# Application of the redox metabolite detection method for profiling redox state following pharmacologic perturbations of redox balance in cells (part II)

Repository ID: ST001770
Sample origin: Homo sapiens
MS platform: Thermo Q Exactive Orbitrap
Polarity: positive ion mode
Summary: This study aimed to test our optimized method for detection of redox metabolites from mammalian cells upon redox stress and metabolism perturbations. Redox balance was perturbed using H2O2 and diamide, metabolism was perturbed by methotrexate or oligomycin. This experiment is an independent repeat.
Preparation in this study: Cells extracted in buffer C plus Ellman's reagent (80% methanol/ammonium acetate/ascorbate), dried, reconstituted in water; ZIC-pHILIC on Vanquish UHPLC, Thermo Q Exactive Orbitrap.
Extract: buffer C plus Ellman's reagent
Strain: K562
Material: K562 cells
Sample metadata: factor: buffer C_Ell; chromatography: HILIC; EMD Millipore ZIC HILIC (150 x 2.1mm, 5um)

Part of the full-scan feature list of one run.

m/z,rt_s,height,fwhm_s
132.082,532,6.3e6,11
132.072,532,5.2e6,17
132.084,532,2.3e6,11
133.082,532,1.5e6,11
132.066,534,1.2e8,13
86.060,534,5.6e6,15
114.055,534,2.5e6,15
129.066,536,1.9e7,13
141.999,536,3.8e6,11
309.128,536,1.2e6,13
156.077,538,9.7e7,15
146.165,538,1.5e7,47
110.071,538,7.2e6,11
355.067,538,4.2e6,17
165.088,538,4.0e6,15
230.095,538,3.2e6,13
129.138,538,1.7e6,52
123.988,538,1.6e6,15
232.042,538,1.6e6,9
194.102,538,1.5e6,13
176.091,538,1.1e6,13
157.074,538,1.1e6,15
203.052,540,1.7e7,9
301.126,540,3.7e6,13
325.126,540,3.5e6,11
297.057,540,2.0e6,13
192.039,540,1.9e6,9
72.081,540,1.3e6,6
170.057,543,7.6e7,13
339.107,543,6.6e6,9
348.069,543,3.5e6,13
398.168,543,1.8e6,11
229.118,545,1.4e7,13
316.126,545,1.9e6,11
664.115,547,2.9e7,15
332.561,547,8.0e6,15
101.071,547,5.9e6,9
146.092,547,5.2e6,11
130.044,547,2.0e6,13
686.096,547,1.4e6,13
126.022,549,9.3e6,6
169.058,549,4.8e6,15
147.070,549,3.1e6,13
123.055,549,2.9e6,17
542.067,549,1.5e6,11
147.068,549,1.1e6,9
147.028,549,1.1e6,17
147.076,551,5.5e8,11
130.050,551,4.2e8,17
110.027,551,4.3e6,13
102.055,551,1.9e6,21
171.076,551,1.4e6,17
85.048,551,1.1e6,19
293.145,551,1.1e6,11
101.071,553,6.6e6,11
148.073,553,4.3e6,17
130.045,553,3.0e6,13
522.120,553,1.5e6,9
131.047,553,1.4e6,19
130.056,553,1.3e6,17
84.044,555,2.4e7,17
147.070,555,3.7e6,11
147.124,555,1.1e6,13
126.022,558,8.4e7,15
147.083,558,2.3e6,21
473.119,560,6.0e6,15
251.036,560,5.4e6,13
508.104,560,1.9e6,11
258.075,560,1.3e6,9
633.118,560,1.3e6,9
133.061,562,1.3e8,15
87.055,562,1.2e7,13
116.034,562,9.6e6,13
74.024,562,1.4e6,13
773.075,562,1.3e6,15
88.039,562,1.3e6,28
90.055,564,2.9e7,9
95.013,564,1.7e6,17
523.047,564,1.1e6,15
177.039,566,2.8e7,19
104.070,566,1.3e7,6
141.018,566,7.2e6,15
129.018,566,3.2e6,19
74.096,566,3.1e6,9
155.042,566,2.8e6,17
194.066,566,2.8e6,19
87.044,566,2.5e6,6
333.085,568,8.7e7,17
199.021,568,1.3e7,11
227.113,568,8.2e6,13
86.060,568,3.8e6,11
148.004,568,1.7e6,19
136.061,568,1.3e6,19
156.077,570,2.7e7,13
118.086,570,2.8e6,43
537.041,570,1.4e6,17
399.143,573,1.0e8,13
298.096,573,6.9e6,13
355.067,573,4.4e6,11
250.093,573,2.6e6,13
